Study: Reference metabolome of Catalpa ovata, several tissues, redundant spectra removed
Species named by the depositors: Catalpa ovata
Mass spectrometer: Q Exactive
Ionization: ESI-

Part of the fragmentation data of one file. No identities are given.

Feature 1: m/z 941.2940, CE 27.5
peak_mz = [71.012,133.028,151.003,285.040,286.044,301.036,302.039,461.072,462.077,477.066,478.071,479.072]
i = [32,61,49,999,118,93,56,521,81,38,38,33]

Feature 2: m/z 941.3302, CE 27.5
peak_mz = [71.013,75.007,85.028,95.013,99.008,113.023,175.024,256.038,284.033,285.037,299.056,300.059,475.088,476.091]
i = [84,41,198,63,64,346,161,34,703,58,999,82,902,105]

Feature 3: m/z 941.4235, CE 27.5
peak_mz = [71.013,73.028,85.028,89.023,99.008,101.023,113.023,131.034,149.045,161.045,191.055,255.029,271.025,285.040,300.027,301.035,463.088,464.092,477.197,478.201]
i = [216,112,106,134,470,99,167,33,51,38,77,54,134,34,276,149,299,37,999,133]

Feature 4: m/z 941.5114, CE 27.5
peak_mz = [69.033,71.012,73.028,85.028,87.007,89.023,97.028,101.023,113.023,119.034,125.023,161.045,167.107,179.055,195.138,205.123,223.133,224.137,235.082,277.217,278.221,379.124,397.135,398.137,415.145,603.265,621.276,675.356,881.488]
i = [37,229,38,50,45,151,37,165,84,33,69,40,31,56,95,95,999,47,72,694,45,110,546,31,103,125,136,44,51]

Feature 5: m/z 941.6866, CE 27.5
peak_mz = [469.332,471.348,472.352]
i = [103,999,137]

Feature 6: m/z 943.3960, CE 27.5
peak_mz = [71.013,85.028,113.023,133.028,134.037,135.044,149.023,161.023,178.026,179.034,180.038,187.076,215.071,487.145,651.194,652.200,653.206,781.366,943.390]
i = [41,53,81,196,49,701,59,470,32,999,34,38,62,167,94,265,37,71,40]

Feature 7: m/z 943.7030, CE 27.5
peak_mz = [471.348,472.351]
i = [999,147]

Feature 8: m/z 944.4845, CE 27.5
peak_mz = [71.013,85.028,89.023,101.023,113.023,118.095,196.144,223.134,224.136,225.140,235.082,277.218,278.221,279.225,326.308,397.135,398.138,399.140,432.969,546.026,623.286,884.483]
i = [384,92,305,262,131,71,132,999,526,209,107,417,321,241,84,325,297,171,81,87,106,90]

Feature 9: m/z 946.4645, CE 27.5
peak_mz = [71.013,89.023,97.028,101.023,109.065,110.067,163.111,207.102,208.106,209.119,225.112,226.116,277.217,278.221,279.222,353.806,375.281,385.894,397.134,398.134,399.142,415.145,453.768,632.833,717.037,789.901,885.477,886.473]
i = [440,270,210,166,322,159,304,788,452,249,315,223,741,195,136,161,159,235,296,152,255,173,150,180,156,179,396,999]

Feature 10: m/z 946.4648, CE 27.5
peak_mz = [71.012,76.052,78.885,78.958,85.028,89.023,101.023,109.065,158.872,207.102,208.107,209.118,225.113,226.116,271.053,277.217,278.221,282.101,301.794,397.137,398.140,417.151,451.320,453.337,454.338,485.365,486.366,712.026,885.473,886.474]
i = [306,99,100,118,148,139,170,203,101,511,242,139,191,189,112,475,210,113,113,286,185,111,251,999,175,581,154,117,182,357]

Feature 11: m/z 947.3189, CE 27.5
peak_mz = [71.013,85.028,95.013,99.008,113.023,117.033,175.024,269.045,270.049,445.077,446.081]
i = [51,120,37,44,232,34,124,999,71,316,31]

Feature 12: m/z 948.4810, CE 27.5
peak_mz = [71.013,72.992,78.958,85.028,87.007,89.023,96.959,101.023,108.037,113.023,113.096,119.034,125.023,131.034,152.995,161.045,209.117,235.082,255.233,256.236,277.218,278.221,293.212,294.216,305.088,397.135,398.138,415.143,416.148,471.347,472.349,475.371,481.256,653.376,654.377,899.285]
i = [308,58,49,61,65,177,51,299,41,111,71,72,47,41,86,60,99,70,539,157,77,57,506,217,56,999,382,284,112,178,83,47,80,75,55,49]

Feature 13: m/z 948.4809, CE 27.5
peak_mz = [78.958,134.083,155.051,209.118,235.081,277.216,363.364,471.346,472.351,473.354,474.360,829.859]
i = [169,145,129,450,134,159,173,999,604,312,161,154]

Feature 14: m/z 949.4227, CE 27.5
peak_mz = [133.028,151.003,285.040,286.044]
i = [102,44,999,69]

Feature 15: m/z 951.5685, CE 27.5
peak_mz = [71.013,85.028,87.008,89.023,101.023,113.023,119.034,125.023,179.055,195.139,223.133,235.082,275.202,277.217,278.221,293.212,294.215,379.126,397.135,415.146]
i = [170,47,43,131,113,71,45,61,44,75,40,48,78,410,35,999,68,32,296,98]

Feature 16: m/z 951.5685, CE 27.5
peak_mz = [71.013,85.028,87.008,89.023,101.023,113.023,119.034,125.023,179.055,195.138,223.134,235.082,275.201,277.217,278.222,293.212,294.215,379.123,397.135,415.146]
i = [171,39,42,144,131,73,34,62,33,62,45,46,71,471,32,999,74,36,423,118]

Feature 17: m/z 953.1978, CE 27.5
peak_mz = [71.013,75.007,85.028,87.008,89.023,95.013,99.008,103.002,113.023,117.018,133.029,135.044,137.023,161.024,175.024,179.034,256.037,284.032,285.037,299.056,300.059,475.088,476.091,477.097]
i = [129,38,231,31,33,84,105,40,372,35,36,35,35,81,176,43,37,848,125,999,106,743,95,43]

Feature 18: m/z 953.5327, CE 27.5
peak_mz = [71.013,72.992,73.028,85.028,87.008,88.987,89.023,97.028,99.007,99.925,101.023,109.065,113.024,116.927,117.927,119.034,125.023,135.080,161.044,163.112,179.055,207.102,208.106,225.113,235.082,255.233,256.237,277.217,379.124,397.135,415.145,605.243,653.378,843.477,861.485,862.487]
i = [299,39,59,77,63,36,240,94,36,45,202,345,123,371,34,78,72,43,43,231,44,999,81,351,78,940,69,50,99,621,144,71,95,45,795,186]

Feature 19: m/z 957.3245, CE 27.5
peak_mz = [133.028,285.040,286.044,461.072,462.076]
i = [44,999,63,557,48]

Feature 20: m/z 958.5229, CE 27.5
peak_mz = [75.007,209.854,267.868,284.259]
i = [999,371,492,496]

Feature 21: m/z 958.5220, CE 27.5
peak_mz = [255.234,371.865,467.901,572.684,869.186]
i = [819,685,739,773,999]

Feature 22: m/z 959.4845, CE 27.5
peak_mz = [71.012,72.992,85.028,87.008,89.023,97.028,97.065,99.008,101.023,109.065,113.023,119.034,123.044,125.024,135.081,142.026,143.034,163.112,181.123,195.139,207.102,209.117,223.133,225.113,235.083,275.202,277.217,293.212,294.216,397.135,398.139,415.145,605.248,881.450,899.464,900.468]
i = [202,41,57,44,236,105,37,37,151,208,106,40,43,64,33,40,35,154,33,98,702,62,86,271,78,73,44,999,58,412,33,235,47,41,577,126]

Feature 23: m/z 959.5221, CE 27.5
peak_mz = [71.012,78.958,85.028,87.007,89.023,101.023,113.023,119.034,161.024,179.035,195.139,205.122,223.134,235.081,277.218,295.228,296.231,397.135,415.143,423.328,424.330,453.338,454.341,469.332,470.335,471.344,487.347,488.347,603.267,621.278,675.364,693.371,899.499]
i = [85,39,45,34,80,79,55,31,58,38,193,57,386,34,164,999,60,239,77,152,58,156,128,341,113,52,92,52,37,61,37,53,43]

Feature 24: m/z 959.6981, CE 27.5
peak_mz = [471.348,472.351]
i = [999,122]

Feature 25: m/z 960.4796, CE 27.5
peak_mz = [71.013,89.023,101.023,121.028,126.947,151.916,223.133,224.137,239.110,293.212,294.215,295.218,397.137,398.140,501.957,586.000]
i = [274,261,236,164,186,171,516,497,191,999,796,420,470,285,217,189]

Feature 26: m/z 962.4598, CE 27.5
peak_mz = [71.013,89.023,101.023,174.829,207.102,225.113,236.134,249.923,285.208,293.213,294.216,487.339,746.367,757.778,757.908,901.463]
i = [703,559,597,434,999,584,436,489,584,944,523,667,450,573,526,537]

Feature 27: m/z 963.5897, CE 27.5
peak_mz = [71.013,73.028,85.028,87.008,89.023,97.028,101.023,113.023,119.034,125.023,171.102,211.133,229.144,235.082,255.233,291.197,309.207,327.218,328.221,397.135,415.146,653.377,707.350]
i = [178,31,106,38,126,37,128,66,40,45,195,101,76,47,355,31,71,999,72,549,155,58,56]

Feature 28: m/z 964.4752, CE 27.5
peak_mz = [209.117,423.330,469.332,487.343,488.347,489.350,711.614,777.105,822.711]
i = [47,60,80,999,458,41,38,33,42]

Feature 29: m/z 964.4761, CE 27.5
peak_mz = [114.954,135.920,144.941,209.118,469.332,487.343,488.344,647.903,951.193]
i = [91,191,109,262,139,999,747,116,127]

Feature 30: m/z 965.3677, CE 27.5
peak_mz = [71.013,85.028,89.023,101.023,113.023,122.060,133.028,134.060,135.044,152.071,161.024,179.034,213.103,239.118,241.134,267.114,285.125,340.145,358.155,384.134,398.151,400.166,412.168,727.301,753.277,754.284,771.288,772.291,785.304,803.315,804.317,845.325]
i = [116,35,69,62,63,51,52,204,50,35,104,57,97,61,49,57,156,68,62,55,33,70,68,40,202,38,999,211,78,758,184,75]

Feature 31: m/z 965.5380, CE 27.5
peak_mz = [71.013,78.958,89.023,96.968,152.995,171.006,195.138,227.032,245.043,253.217,255.233,256.236,291.197,293.212,397.134,415.145,481.257,482.261,483.273,484.277]
i = [56,405,37,34,582,79,36,43,244,113,999,76,225,263,88,54,886,123,778,75]

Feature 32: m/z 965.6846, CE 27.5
peak_mz = [311.169,471.348,472.351,965.685]
i = [79,999,155,885]

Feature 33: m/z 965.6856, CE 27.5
peak_mz = [471.348,472.352,965.685]
i = [999,158,928]

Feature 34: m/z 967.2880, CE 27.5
peak_mz = [71.013,85.028,89.023,95.013,99.008,113.023,117.033,149.045,175.024,269.045,270.049,445.078,446.081]
i = [85,131,57,44,91,265,41,61,134,999,76,267,34]

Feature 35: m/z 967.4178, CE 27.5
peak_mz = [71.013,85.028,89.023,113.023,133.029,135.044,161.023,162.027,375.202,591.208,592.212]
i = [65,55,39,100,325,58,999,37,58,763,103]

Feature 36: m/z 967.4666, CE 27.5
peak_mz = [71.013,78.958,85.028,89.023,101.023,113.023,133.029,135.044,161.023,171.102,179.034,195.137,205.123,209.118,211.134,223.133,224.137,229.144,309.205,327.218,328.220,397.136,415.144,471.349,487.343,503.336,504.338,621.274,622.283,707.347,725.361,931.492,932.496,967.470]
i = [118,32,60,144,76,78,33,91,72,138,73,32,34,87,123,270,32,48,85,999,85,359,125,37,182,153,41,310,47,173,79,277,100,257]

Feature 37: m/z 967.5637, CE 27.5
peak_mz = [71.013,89.023,101.023,195.138,223.134,275.202,293.212,294.216,397.135,415.146]
i = [72,59,53,75,50,46,999,79,162,100]

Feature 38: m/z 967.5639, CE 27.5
peak_mz = [71.013,73.028,85.028,87.008,89.023,97.028,101.023,111.080,113.023,119.034,125.023,161.045,169.122,171.102,179.055,197.118,211.133,225.150,235.081,251.165,255.233,277.217,278.221,291.197,305.087,309.207,310.210,329.232,330.235,379.125,397.135,398.139,415.145]
i = [228,37,63,64,174,44,164,85,100,55,67,34,38,34,63,420,85,50,70,33,38,521,48,173,31,999,82,71,45,47,509,54,195]

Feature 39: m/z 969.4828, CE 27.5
peak_mz = [71.013,83.049,89.023,96.959,101.023,115.003,119.034,125.024,161.046,179.055,209.118,210.122,227.129,235.083,293.212,294.217,296.888,305.087,379.125,397.135,415.145,487.344,516.823,587.555,589.249,607.259,637.637,673.344,691.355,846.604,883.475,884.475,969.483]
i = [110,35,120,39,42,44,34,35,38,35,781,51,145,39,999,65,36,39,71,533,86,90,41,36,48,191,35,90,114,39,75,56,632]

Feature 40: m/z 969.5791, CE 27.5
peak_mz = [71.013,89.023,101.023,113.023,116.928,125.024,195.138,223.134,275.201,277.217,293.212,294.216,295.228,296.231,397.135,415.146,571.439]
i = [112,100,74,47,31,33,186,39,40,130,766,67,999,83,245,146,32]
